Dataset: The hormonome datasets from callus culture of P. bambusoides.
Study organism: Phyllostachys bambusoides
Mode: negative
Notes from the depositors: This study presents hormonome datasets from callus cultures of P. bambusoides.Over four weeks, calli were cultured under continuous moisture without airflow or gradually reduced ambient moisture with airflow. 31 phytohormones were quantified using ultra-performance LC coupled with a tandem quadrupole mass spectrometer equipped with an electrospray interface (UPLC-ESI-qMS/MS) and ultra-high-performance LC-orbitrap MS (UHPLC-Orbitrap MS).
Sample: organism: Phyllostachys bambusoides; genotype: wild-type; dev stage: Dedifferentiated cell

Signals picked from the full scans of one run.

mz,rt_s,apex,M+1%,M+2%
263.069,832,1.7e3,-,-
269.082,832,5.6e4,-,-
269.176,832,4.7e4,-,-
263.056,834,3.0e3,-,-
269.035,834,1.8e3,-,-
269.006,834,1.2e3,-,-
269.249,838,1.3e3,-,-
262.992,838,1.7e3,-,-
269.094,839,4.6e3,-,-
269.123,839,2.9e3,-,-
269.115,839,2.0e3,-,-
262.934,840,1.6e3,-,-
269.059,840,3.5e3,-,-
269.159,840,9.4e2,-,-
263.068,843,1.6e3,-,-
263.041,844,1.5e3,-,-
268.999,845,1.3e4,-,-
269.067,845,1.9e3,-,-
263.150,846,2.0e4,-,-
263.140,846,3.9e3,-,-
263.087,848,2.2e3,-,-
269.124,849,1.4e3,-,-
263.068,851,1.5e3,-,-
269.249,853,1.2e3,-,-
269.176,856,2.8e5,-,-
263.056,856,2.4e3,-,-
262.935,856,2.0e3,-,-
263.068,856,1.2e3,-,-
263.177,858,4.8e3,-,-
263.104,860,1.3e4,-,-
269.017,862,2.2e3,-,-
269.040,862,1.5e3,-,-
269.005,863,1.4e3,-,-
269.082,864,1.3e3,-,-
269.130,865,3.5e3,-,-
263.006,866,3.3e4,-,-
269.067,866,1.8e3,-,-
263.140,867,6.1e3,-,-
269.082,868,1.5e3,-,-
262.934,869,1.7e3,-,-
268.999,869,3.1e3,-,-
208.985,871,2.1e3,-,-
214.063,872,1.6e3,-,-
214.003,873,1.7e3,-,-
209.155,873,1.1e3,-,-
214.109,873,4.5e3,-,-
209.101,876,1.5e3,-,-
214.117,877,1.9e5,-,-
209.101,878,9.5e2,-,-
209.005,879,6.6e3,-,-
209.155,880,1.1e3,-,-
209.077,881,1.8e3,-,-
214.145,882,2.7e6,-,-
209.013,883,1.6e3,-,-
209.067,885,1.2e4,-,-
209.013,887,1.3e3,-,-
214.088,890,8.8e2,-,-
214.072,890,1.2e3,-,-
209.014,891,9.7e2,-,-
209.101,894,4.0e4,-,-
209.013,896,1.1e3,-,-
214.109,897,4.1e4,-,-
214.039,901,1.6e3,-,-
214.072,901,1.2e3,-,-
209.057,903,1.6e3,-,-
214.063,904,1.8e3,-,-
209.082,908,3.3e4,-,-
214.117,910,7.8e4,-,-
214.149,912,8.2e5,-,-
214.072,914,1.4e3,-,-
209.119,915,2.3e5,-,-
214.088,916,8.6e2,-,-
214.146,920,7.2e3,-,-
209.102,921,1.0e3,-,-
209.013,921,1.7e3,-,-
209.046,922,8.4e3,-,-
214.109,923,3.3e3,-,-
209.057,924,1.1e3,-,-
214.091,925,1.4e3,-,-
213.952,925,1.0e3,-,-
214.080,925,9.4e2,-,-
214.150,927,2.7e4,-,-
209.155,931,1.7e3,-,-
209.057,932,1.1e3,-,-
214.117,933,7.9e3,-,-
214.072,935,1.4e3,-,-
209.057,936,9.5e2,-,-
209.057,940,1.6e3,-,-
208.985,942,1.9e3,-,-
209.155,942,1.2e3,-,-
209.013,943,1.5e3,-,-
214.154,943,1.6e3,-,-
214.150,946,9.4e2,-,-
214.036,946,1.1e3,-,-
213.952,946,9.1e2,-,-
214.072,948,1.2e3,-,-
209.155,949,9.4e2,-,-
214.154,952,1.1e3,-,-
209.101,956,1.1e5,-,-
209.013,957,2.0e3,-,-
214.109,961,2.6e3,-,-
214.063,962,1.7e3,-,-
214.003,963,2.1e3,-,-
209.155,966,1.4e3,-,-
214.072,968,1.1e3,-,-
209.082,969,4.1e5,-,-
209.101,969,1.7e5,-,-
214.063,970,1.5e3,-,-
209.014,970,1.1e3,-,-
214.153,973,2.2e3,-,-
214.036,980,1.0e3,-,-
214.081,980,1.1e3,-,-
209.057,983,1.6e3,-,-
214.063,983,2.0e3,-,-
214.072,986,1.6e3,-,-
208.985,988,1.8e3,-,-
214.145,989,2.8e5,-,-
214.088,991,1.2e3,-,-
209.155,991,1.7e3,-,-
209.021,993,1.1e3,-,-
214.153,994,1.4e3,-,-
209.013,996,1.5e3,-,-
209.101,997,1.0e3,-,-
213.952,998,1.1e3,-,-
209.101,1001,1.2e3,-,-
214.003,1001,2.3e3,-,-
214.063,1002,1.9e3,-,-
214.153,1003,4.4e3,-,-
214.109,1003,1.8e3,-,-
209.013,1003,1.3e3,-,-
209.057,1005,2.1e3,-,-
209.009,1006,3.2e3,-,-
209.155,1009,2.5e3,-,-
209.102,1009,2.0e3,-,-
214.072,1010,9.6e2,-,-
209.013,1011,1.0e3,-,-
213.952,1011,7.9e2,-,-
209.021,1015,9.9e2,-,-
214.072,1017,1.2e3,-,-
209.101,1018,9.3e2,-,-
214.063,1018,1.6e3,-,-
208.940,1019,4.3e3,-,-
331.104,1021,4.1e3,-,-
333.023,1022,2.0e3,-,-
331.060,1022,1.6e3,-,-
333.183,1023,6.9e3,-,-
333.111,1023,2.6e3,-,-
331.119,1023,5.1e4,-,-
331.131,1026,2.1e3,-,-
333.120,1027,3.7e3,-,-
331.095,1028,1.5e3,-,-
333.111,1029,1.5e3,-,-
333.208,1030,2.0e3,-,-
331.140,1033,8.9e3,-,-
333.171,1034,1.6e4,-,-
333.183,1036,1.7e3,-,-
331.249,1036,2.8e4,-,-
331.119,1036,9.5e4,-,-
333.229,1037,3.4e3,-,-
333.098,1039,1.4e3,-,-
331.106,1040,3.1e3,-,-
333.022,1042,1.8e3,-,-
331.131,1042,3.6e3,-,-
331.205,1043,3.1e3,-,-
333.183,1044,1.6e3,-,-
331.156,1045,1.3e4,-,-
333.120,1046,3.5e3,-,-
333.110,1046,1.6e3,-,-
333.219,1048,2.2e3,-,-
331.214,1048,8.2e4,-,-
333.031,1049,9.5e3,-,-
333.245,1050,4.5e4,-,-
331.240,1051,6.0e6,-,-
331.000,1051,1.6e4,-,-
331.205,1054,3.5e3,-,-
333.192,1054,1.1e5,-,-
331.193,1055,7.0e3,-,-
333.110,1057,1.9e3,-,-
333.120,1058,3.9e3,-,-
333.099,1059,2.2e3,-,-
331.104,1060,4.6e3,-,-
331.240,1062,3.8e6,-,-
333.245,1062,3.0e4,-,-
331.203,1064,2.7e3,-,-
333.229,1065,3.1e3,-,-
331.167,1067,3.8e3,-,-
331.193,1067,2.0e3,-,-
333.111,1069,1.4e3,-,-
333.208,1070,1.6e3,-,-
331.223,1070,7.5e3,-,-
331.260,1071,1.1e4,-,-
331.193,1071,2.5e3,-,-
333.183,1073,2.3e3,-,-
333.031,1073,2.2e3,-,-
331.177,1075,8.3e4,-,-
333.100,1077,2.6e3,-,-
331.070,1078,4.0e3,-,-
333.111,1078,2.0e3,-,-
331.192,1078,2.3e3,-,-
333.168,1081,3.0e6,-,-
333.120,1088,3.3e3,-,-
333.219,1089,1.8e3,-,-
333.285,1091,2.5e3,-,-
333.207,1091,1.5e3,-,-
331.249,1091,8.4e4,-,-
331.140,1091,1.3e4,-,-
333.255,1092,2.5e3,-,-
333.192,1095,2.2e4,-,-
333.135,1096,1.2e4,-,-
331.177,1097,6.3e4,-,-
331.154,1097,1.8e4,-,-
333.208,1098,1.8e3,-,-
331.000,1098,1.5e4,-,-
333.075,1098,3.6e3,-,-
333.111,1099,2.2e3,-,-
333.022,1099,1.7e3,-,-
333.147,1102,1.3e3,-,-
333.229,1103,5.3e3,-,-
333.208,1104,1.5e3,-,-
331.192,1106,2.3e3,-,-
333.182,1107,1.7e3,-,-
333.147,1108,2.0e3,-,-
331.192,1108,1.8e3,-,-
333.120,1108,3.4e3,-,-
331.167,1109,2.6e3,-,-
333.156,1110,5.5e3,-,-
322.130,1112,2.3e3,-,-
322.070,1112,2.6e3,-,-
328.120,1113,3.4e3,-,-
328.140,1116,2.5e3,-,-
328.177,1121,7.7e3,-,-
328.140,1121,3.7e3,-,-
328.112,1121,2.9e3,-,-
322.186,1122,1.2e3,-,-
328.222,1125,2.0e6,-,-
322.094,1125,1.9e3,-,-
322.138,1127,1.8e3,-,-
328.139,1129,8.6e3,-,-
328.127,1130,1.6e3,-,-
322.138,1132,1.4e3,-,-
328.167,1136,1.6e3,-,-
322.187,1137,2.3e3,-,-
328.156,1137,1.9e3,-,-
328.202,1141,3.8e3,-,-
322.203,1141,1.1e4,-,-
328.113,1142,3.1e3,-,-
328.149,1146,4.3e3,-,-
328.249,1149,2.5e3,-,-
322.130,1150,7.2e3,-,-
322.151,1152,1.6e3,-,-
328.120,1152,2.1e3,-,-
322.094,1154,3.7e3,-,-
322.203,1158,2.3e4,-,-
328.222,1159,8.2e5,-,-
322.175,1159,1.2e4,-,-
328.148,1160,1.4e3,-,-
322.211,1162,1.3e3,-,-
328.112,1163,3.2e3,-,-
328.149,1164,1.9e3,-,-
328.232,1164,5.6e3,-,-
328.177,1165,4.8e3,-,-
322.094,1166,1.8e3,-,-
322.130,1170,1.2e4,-,-
322.166,1172,1.4e4,-,-
328.223,1174,5.5e6,-,-
322.203,1175,1.1e5,-,-
328.140,1181,1.9e3,-,-
328.249,1185,2.8e3,-,-
328.177,1187,2.3e3,-,-
322.188,1192,1.2e3,-,-
322.094,1193,2.2e3,-,-
328.120,1194,2.7e3,-,-
322.130,1195,4.1e3,-,-
328.249,1195,2.4e3,-,-
322.115,1196,1.1e3,-,-
328.120,1199,1.7e3,-,-
322.211,1199,4.5e3,-,-
322.188,1199,1.5e3,-,-
328.177,1204,2.3e3,-,-
322.136,1204,2.7e4,-,-
328.149,1206,3.4e3,-,-
322.211,1206,1.3e3,-,-
328.131,1212,1.3e3,-,-
328.140,1212,3.3e3,-,-
322.187,1213,1.9e3,-,-
328.156,1214,2.2e3,-,-
322.130,1215,1.3e3,-,-
322.212,1216,1.9e3,-,-
328.177,1216,2.6e3,-,-
328.140,1220,2.5e3,-,-
322.094,1225,1.4e3,-,-
